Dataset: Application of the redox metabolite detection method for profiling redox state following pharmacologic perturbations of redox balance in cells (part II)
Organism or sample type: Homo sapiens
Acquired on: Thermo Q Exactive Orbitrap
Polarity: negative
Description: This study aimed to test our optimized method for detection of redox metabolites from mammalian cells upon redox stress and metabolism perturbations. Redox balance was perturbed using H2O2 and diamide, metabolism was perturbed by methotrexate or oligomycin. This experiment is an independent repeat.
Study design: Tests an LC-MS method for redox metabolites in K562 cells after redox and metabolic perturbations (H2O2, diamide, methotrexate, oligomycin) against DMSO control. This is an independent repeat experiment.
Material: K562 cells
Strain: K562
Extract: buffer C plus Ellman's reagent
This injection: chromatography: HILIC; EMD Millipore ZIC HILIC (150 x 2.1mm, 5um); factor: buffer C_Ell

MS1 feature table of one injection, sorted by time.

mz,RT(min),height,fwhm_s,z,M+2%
135.971,0.46,3.4e5,34,-,-
100.986,0.53,4.3e5,28,-,-
122.968,0.58,3.8e5,57,-,-
143.108,0.61,8.6e5,33,-,-
128.035,0.61,6.1e5,25,-,-
146.966,0.83,3.8e5,27,-,-
284.867,0.83,9.6e4,50,-,-
316.890,0.83,8.9e4,36,1,-
117.929,0.86,6.6e5,51,1,-
138.911,0.86,2.9e5,43,-,-
114.934,0.86,2.7e5,51,-,-
178.903,0.86,2.3e5,51,-,-
118.927,0.86,1.8e5,51,-,-
244.875,0.86,1.7e5,34,-,-
133.945,0.86,1.4e5,15,-,-
216.854,0.86,1.1e5,6,-,-
201.906,0.86,9.7e4,7,-,-
156.921,0.86,9.5e4,51,-,-
256.846,0.86,9.5e4,4,-,-
194.877,0.86,7.8e4,34,-,-
260.849,0.86,7.7e4,32,-,-
99.926,0.86,7.0e4,51,-,-
161.914,0.86,6.9e4,9,-,-
143.108,0.88,8.3e5,12,-,-
290.945,0.90,8.1e4,46,-,-
194.906,1.04,6.7e5,54,-,-
135.971,1.04,2.8e5,21,-,-
143.916,1.04,8.3e4,97,-,-
128.035,1.08,5.1e5,21,-,-
86.000,1.08,1.7e5,17,-,-
195.906,1.08,1.1e5,48,-,-
115.076,1.22,4.5e5,9,-,-
112.052,1.33,1.8e5,70,-,-
100.986,1.48,4.1e5,41,-,-
122.968,1.48,3.4e5,11,-,-
819.523,1.59,6.3e5,6,-,-
134.895,1.59,3.8e5,9,-,-
465.305,1.59,2.7e5,9,1,-
909.553,1.59,2.2e5,9,-,-
463.265,1.59,1.2e5,7,2,-
392.761,1.59,7.5e4,9,-,-
393.770,1.61,9.5e4,9,2,-
883.540,1.62,7.6e5,9,1,-
852.517,1.62,7.5e5,11,1,-
885.554,1.62,7.2e5,9,1,-
746.516,1.62,7.0e5,11,-,-
861.556,1.62,6.7e5,11,1,-
835.536,1.62,6.0e5,13,-,-
834.531,1.62,5.8e5,11,-,-
760.519,1.62,5.6e5,17,1,-
836.550,1.62,5.0e5,9,-,-
745.506,1.62,4.6e5,9,-,-
833.522,1.62,4.2e5,11,-,-
788.550,1.62,3.6e5,11,-,-
945.361,1.62,3.2e5,9,-,-
786.534,1.62,3.0e5,11,-,-
365.343,1.62,2.4e5,10,-,-
274.125,1.62,2.4e5,10,2,-
889.585,1.62,2.2e5,9,-,-
763.518,1.62,2.0e5,13,-,-
859.539,1.62,1.8e5,9,-,-
417.769,1.62,1.1e5,6,-,-
363.327,1.62,7.8e4,6,-,-
416.761,1.62,7.3e4,4,-,-
225.186,1.62,6.8e4,4,-,-
240.059,1.62,6.7e4,4,-,-
557.338,1.62,6.2e4,6,-,-
383.353,1.62,5.9e4,6,-,-
287.143,1.64,4.6e5,7,2,-
272.119,1.64,2.6e5,8,2,-
280.135,1.64,1.8e5,11,2,-
675.451,1.64,1.6e5,9,1,-
684.266,1.64,1.4e5,9,-,-
473.283,1.64,8.1e4,5,-,-
697.295,1.64,7.3e4,8,-,-
635.417,1.64,6.9e4,4,-,-
87.726,1.66,9.2e5,9,-,-
868.576,1.66,8.8e5,17,1,-
545.385,1.66,8.7e5,7,1,-
113.061,1.66,8.6e5,11,-,-
87.725,1.66,8.3e5,9,-,-
722.516,1.66,6.5e5,15,-,-
716.527,1.66,5.3e5,38,-,-
325.166,1.66,5.0e5,7,1,-
87.839,1.66,4.5e5,9,-,-
89.280,1.66,4.3e5,9,-,-
89.279,1.66,3.8e5,9,-,-
87.837,1.66,3.7e5,9,-,-
820.497,1.66,3.6e5,9,-,-
787.540,1.66,3.4e5,11,-,-
825.497,1.66,3.4e5,9,-,-
892.576,1.66,3.3e5,11,1,-
195.103,1.66,2.7e5,9,-,-
721.505,1.66,2.4e5,11,-,-
852.581,1.66,2.3e5,9,-,-
785.490,1.66,2.2e5,9,-,-
179.108,1.66,2.1e5,9,-,-
485.279,1.66,1.9e5,9,1,-
895.595,1.66,1.9e5,9,-,-
410.001,1.66,1.8e5,9,-,-
321.211,1.66,1.8e5,10,-,-
779.569,1.66,1.7e5,9,-,-
465.289,1.66,1.5e5,8,-,-
367.359,1.66,1.4e5,6,-,-
266.119,1.66,1.4e5,8,-,-
426.968,1.66,1.3e5,13,-,-
463.343,1.66,1.1e5,5,-,-
298.047,1.66,8.4e4,6,-,-
223.098,1.66,8.1e4,5,-,-
379.754,1.66,7.8e4,6,-,-
685.435,1.66,7.2e4,4,-,-
417.263,1.66,6.8e4,9,-,-
423.221,1.66,6.7e4,11,-,-
536.505,1.68,7.2e5,11,1,9
337.206,1.68,5.0e5,13,1,-
655.424,1.68,3.9e5,9,1,-
381.232,1.68,2.7e5,7,1,-
659.455,1.68,2.0e5,9,1,-
313.079,1.68,1.9e5,10,-,-
339.327,1.68,1.6e5,8,-,-
508.474,1.68,1.4e5,7,-,-
429.374,1.68,1.0e5,8,-,-
698.517,1.68,9.3e4,10,-,-
337.311,1.68,8.2e4,9,-,-
842.561,1.69,9.3e5,15,1,-
742.543,1.69,8.7e5,30,1,21
844.577,1.69,8.0e5,15,1,-
559.365,1.69,7.1e5,8,1,10
397.227,1.69,6.5e5,11,1,-
534.489,1.69,6.2e5,10,1,-
641.445,1.69,5.7e5,9,1,-
866.561,1.69,5.6e5,13,-,-
870.590,1.69,5.0e5,9,1,-
129.056,1.69,4.9e5,11,-,-
441.253,1.69,4.8e5,8,-,-
714.512,1.69,4.7e5,17,-,-
759.511,1.69,4.3e5,9,-,-
91.177,1.69,3.8e5,19,-,-
700.533,1.69,3.3e5,19,-,-
574.348,1.69,3.0e5,5,-,-
673.437,1.69,2.9e5,9,1,-
817.513,1.69,2.9e5,9,-,-
309.280,1.69,2.7e5,6,-,-
687.417,1.69,2.7e5,4,1,-
832.574,1.69,2.5e5,9,-,-
388.254,1.69,2.4e5,10,-,-
816.544,1.69,2.2e5,9,-,-
644.601,1.69,2.0e5,10,1,-
327.233,1.69,1.7e5,10,-,-
323.081,1.69,1.6e5,6,-,-
311.296,1.69,1.5e5,9,-,-
689.430,1.69,1.3e5,9,1,-
529.305,1.69,1.1e5,6,-,-
697.485,1.69,1.1e5,9,-,-
672.499,1.69,1.1e5,8,-,-
366.346,1.69,9.2e4,6,-,-
313.165,1.69,6.7e4,6,-,-
327.181,1.69,6.7e4,11,-,-
699.500,1.71,4.5e5,13,-,-
388.156,1.71,4.1e5,9,-,-
269.249,1.71,4.1e5,14,1,-
336.327,1.71,3.8e5,14,1,-
671.467,1.71,2.9e5,14,1,-
645.452,1.71,2.6e5,14,1,-
259.111,1.71,2.5e5,14,2,-
438.991,1.71,2.4e5,11,-,-
698.562,1.71,1.5e5,8,1,-
267.233,1.71,1.2e5,17,-,-
761.550,1.73,6.9e5,13,1,-
297.153,1.73,6.3e5,10,1,-
806.560,1.73,6.0e5,6,-,-
807.600,1.73,4.4e5,19,-,-
673.485,1.73,4.3e5,15,1,-
279.233,1.73,4.1e5,13,1,-
297.244,1.73,3.4e5,12,-,-
738.497,1.73,3.4e5,11,-,-
223.028,1.73,2.8e5,16,-,-
717.530,1.73,2.7e5,21,-,-
88.062,1.73,1.7e5,13,-,-
91.288,1.73,1.6e5,21,-,-
303.233,1.73,1.4e5,8,-,-
321.174,1.73,1.2e5,6,-,-
661.448,1.73,1.2e5,4,-,-
227.016,1.75,1.2e5,13,-,-
379.032,1.76,7.2e5,9,-,-
764.513,1.76,7.2e5,8,-,-
276.987,1.76,6.7e5,11,-,-
224.002,1.76,6.1e5,7,-,-
804.580,1.76,4.9e5,26,-,-
778.566,1.76,4.6e5,19,-,-
305.019,1.76,4.6e5,7,-,-
688.496,1.76,3.2e5,17,-,-
874.623,1.76,2.6e5,13,-,-
242.006,1.76,2.5e5,7,-,-
506.979,1.76,2.4e5,11,-,-
293.143,1.76,2.3e5,5,-,-
369.981,1.76,2.3e5,4,-,-
481.038,1.76,2.3e5,11,-,-
363.978,1.76,2.0e5,6,-,-
522.922,1.76,2.0e5,10,-,-
281.125,1.76,2.0e5,10,-,-
337.013,1.76,1.7e5,11,-,-
404.152,1.76,1.3e5,7,-,-
239.060,1.78,4.7e5,13,-,-
265.029,1.78,3.6e5,7,-,-
426.987,1.78,2.9e5,8,-,-
277.145,1.78,1.6e5,13,-,-
275.979,1.80,8.9e5,8,-,-
241.217,1.80,8.9e5,12,-,-
334.994,1.80,8.8e5,9,-,-
260.992,1.80,8.4e5,13,-,-
180.013,1.80,7.8e5,13,-,-
128.035,1.80,6.5e5,150,-,-
435.253,1.80,5.2e5,14,-,-
343.261,1.80,4.3e5,9,-,-
233.155,1.80,4.2e5,6,-,-
271.228,1.80,4.0e5,5,-,-
849.611,1.80,4.0e5,53,-,-
299.259,1.80,3.6e5,11,-,-
289.024,1.80,3.0e5,6,-,-
382.998,1.80,3.0e5,8,-,-
257.981,1.80,2.9e5,7,-,-
259.985,1.80,2.8e5,12,-,-
120.999,1.80,2.7e5,8,-,-
105.751,1.80,2.7e5,8,-,-
251.013,1.80,2.6e5,7,-,-
597.306,1.80,2.6e5,12,-,-
394.966,1.80,2.2e5,15,-,-
334.983,1.80,2.2e5,8,-,-
257.990,1.80,1.7e5,10,-,-
244.998,1.80,1.6e5,8,-,-
394.007,1.80,1.6e5,13,-,-
343.171,1.80,1.5e5,8,-,-
293.645,1.82,1.8e5,12,-,-
599.321,1.82,1.7e5,12,-,-
274.000,1.84,7.5e5,11,-,-
290.991,1.84,6.7e5,7,-,-
806.596,1.84,6.4e5,47,-,-
291.124,1.84,5.6e5,12,-,-
209.987,1.84,3.9e5,8,-,-
616.474,1.84,3.7e5,11,-,-
478.294,1.84,3.4e5,15,-,-
322.998,1.84,3.1e5,11,-,-
377.009,1.84,2.9e5,4,-,-
185.969,1.84,2.7e5,21,-,-
522.283,1.84,2.6e5,8,-,-
457.237,1.84,2.5e5,15,-,-
242.020,1.84,2.3e5,8,-,-
485.993,1.84,2.1e5,7,-,-
269.212,1.84,1.8e5,13,-,-
339.255,1.84,1.7e5,7,-,-
464.315,1.84,1.6e5,17,-,-
604.328,1.84,1.5e5,11,-,-
437.268,1.84,1.3e5,11,-,-
462.299,1.84,1.2e5,11,-,-
408.959,1.85,2.8e5,8,-,-
272.124,1.85,2.5e5,7,-,-
349.977,1.87,8.8e5,9,-,-
584.359,1.87,8.5e5,16,1,-
436.284,1.87,4.1e5,16,1,-
167.005,1.87,3.0e5,11,-,-
138.020,1.87,2.8e5,15,-,-
746.517,1.87,2.6e5,9,-,-
452.279,1.87,2.4e5,13,-,-
364.967,1.87,2.3e5,6,-,-
551.955,1.87,2.1e5,9,-,-
336.000,1.87,2.0e5,9,-,-
226.181,1.87,1.6e5,9,-,-
524.300,1.87,1.5e5,13,-,-
306.999,1.87,1.5e5,4,-,-
482.295,1.87,1.3e5,8,-,-
309.985,1.87,1.3e5,13,-,-
335.223,1.87,1.1e5,6,-,-
349.203,1.87,1.1e5,4,-,-
503.974,1.87,9.5e4,6,-,-
351.128,1.87,9.3e4,6,-,-
540.329,1.87,9.0e4,6,-,-
570.342,1.87,8.8e4,6,-,-
598.310,1.87,8.6e4,6,-,-
185.155,1.91,6.2e5,13,-,-
409.237,1.91,4.3e5,19,1,-
365.118,1.91,3.5e5,5,-,-
480.310,1.91,3.3e5,18,-,-
332.975,1.91,3.2e5,9,-,-
639.901,1.91,3.0e5,13,1,-
554.311,1.91,2.3e5,13,-,-
367.065,1.91,2.2e5,9,-,-
354.102,1.91,1.7e5,7,-,-
240.034,1.91,1.7e5,6,-,-
433.237,1.91,1.5e5,6,-,-
235.134,1.91,1.2e5,6,-,-
426.968,1.91,1.1e5,5,-,-
580.328,1.91,1.1e5,6,-,-
279.629,1.91,9.4e4,6,-,-
455.221,1.91,8.2e4,6,-,-
261.996,1.91,7.5e4,13,-,-
494.325,1.91,7.4e4,11,-,-
528.295,1.93,1.0e5,11,-,-
498.290,1.94,8.3e5,12,1,-
350.985,1.94,4.0e5,8,-,-
823.586,1.94,1.9e5,41,-,-
376.974,1.94,1.9e5,10,-,-
235.170,1.94,1.8e5,29,-,-
329.234,1.94,1.6e5,11,-,-
231.955,1.94,1.1e5,4,-,-
371.066,1.94,1.0e5,6,-,-
282.208,1.94,8.7e4,6,-,-
320.102,1.96,3.4e5,14,-,-
483.170,1.96,1.6e5,6,-,-
333.119,1.98,5.8e5,8,-,-
333.593,1.98,5.7e5,9,-,-
289.119,1.98,5.5e5,6,-,-
289.115,1.98,3.1e5,6,-,-
273.132,1.98,2.1e5,10,-,-
542.346,1.98,2.0e5,11,-,-
332.930,1.98,1.6e5,8,-,-
301.011,1.98,1.6e5,6,-,-
281.060,1.98,1.6e5,6,-,-
272.039,1.98,1.3e5,4,-,-
689.176,2.00,6.4e5,8,1,28
396.088,2.00,3.9e5,8,-,-
433.049,2.00,1.7e5,11,-,-
433.017,2.01,1.1e6,8,1,-
355.074,2.01,1.0e6,9,1,-
530.070,2.01,5.8e5,5,1,-
83.274,2.01,5.5e5,8,-,-
74.005,2.01,5.4e5,11,-,-
114.038,2.01,5.3e5,11,-,-
230.997,2.01,4.4e5,7,-,-
354.962,2.01,3.9e5,8,-,-
239.140,2.01,2.3e5,25,-,-
291.626,2.01,2.1e5,7,-,-
71.991,2.01,1.9e5,8,-,-
356.960,2.01,1.9e5,10,-,-
249.032,2.01,1.8e5,6,-,-
315.081,2.01,1.6e5,10,-,-
474.135,2.01,1.5e5,12,-,-
289.085,2.05,3.7e5,9,-,-
430.145,2.05,2.6e5,10,-,-
243.992,2.05,2.2e5,6,-,-
226.181,2.05,1.8e5,9,-,-
91.178,2.05,1.8e5,34,-,-
230.962,2.05,1.7e5,5,-,-
335.017,2.05,1.5e5,3,-,-
431.069,2.05,1.4e5,9,-,-
371.066,2.05,1.2e5,4,-,-
544.179,2.05,9.6e4,9,-,-
641.213,2.07,7.4e5,7,1,15
341.281,2.07,4.0e5,12,1,-
242.176,2.08,6.5e5,9,1,-
229.135,2.08,3.0e5,7,-,-
261.946,2.08,1.7e5,9,-,-
744.557,2.08,1.7e5,17,-,-
517.989,2.08,1.5e5,9,1,-
369.312,2.08,1.2e5,5,-,-
233.093,2.08,9.0e4,6,-,-
228.205,2.08,7.7e4,15,-,-
555.315,2.08,7.1e4,6,-,-
389.027,2.08,6.9e4,6,-,-
687.452,2.08,6.2e4,9,-,-
253.145,2.08,6.1e4,20,-,-
410.240,2.08,5.9e4,9,-,-
277.156,2.10,6.3e4,9,-,-
184.020,2.12,9.2e5,9,-,-
258.008,2.12,6.9e5,6,-,-
168.984,2.12,6.3e5,9,-,-
393.981,2.12,2.9e5,7,-,-
255.984,2.12,2.0e5,9,-,-
351.034,2.12,2.0e5,9,-,-
347.244,2.12,1.9e5,11,1,-
199.000,2.12,1.6e5,76,-,-
779.568,2.12,1.4e5,9,-,-
117.929,2.12,1.2e5,45,-,-
102.056,2.12,1.2e5,9,-,-
845.581,2.12,1.1e5,11,-,-
903.468,2.12,9.6e4,9,-,-
738.497,2.12,9.6e4,11,-,-
321.985,2.12,7.7e4,6,-,-
375.249,2.12,7.5e4,9,-,-
277.018,2.12,7.2e4,6,-,-
292.192,2.12,6.8e4,11,-,-
417.338,2.12,6.8e4,4,-,-
457.054,2.12,6.6e4,9,-,-
227.129,2.12,6.1e4,6,-,-
236.125,2.12,6.0e4,17,-,-
425.004,2.12,5.8e4,6,-,-
224.039,2.12,5.7e4,4,-,-
321.001,2.14,1.7e5,10,-,-
289.932,2.14,1.2e5,6,-,-
238.109,2.14,7.7e4,20,-,-
196.007,2.15,1.1e6,9,-,-
166.009,2.15,8.8e5,6,-,-
81.046,2.15,8.8e5,152,-,-
195.030,2.15,6.1e5,11,-,-
169.098,2.15,3.1e5,105,-,-
122.991,2.15,3.0e5,9,-,-
239.997,2.15,2.9e5,5,-,-
243.974,2.15,1.6e5,6,-,-
155.000,2.15,1.6e5,15,-,-
199.985,2.15,1.5e5,9,-,-
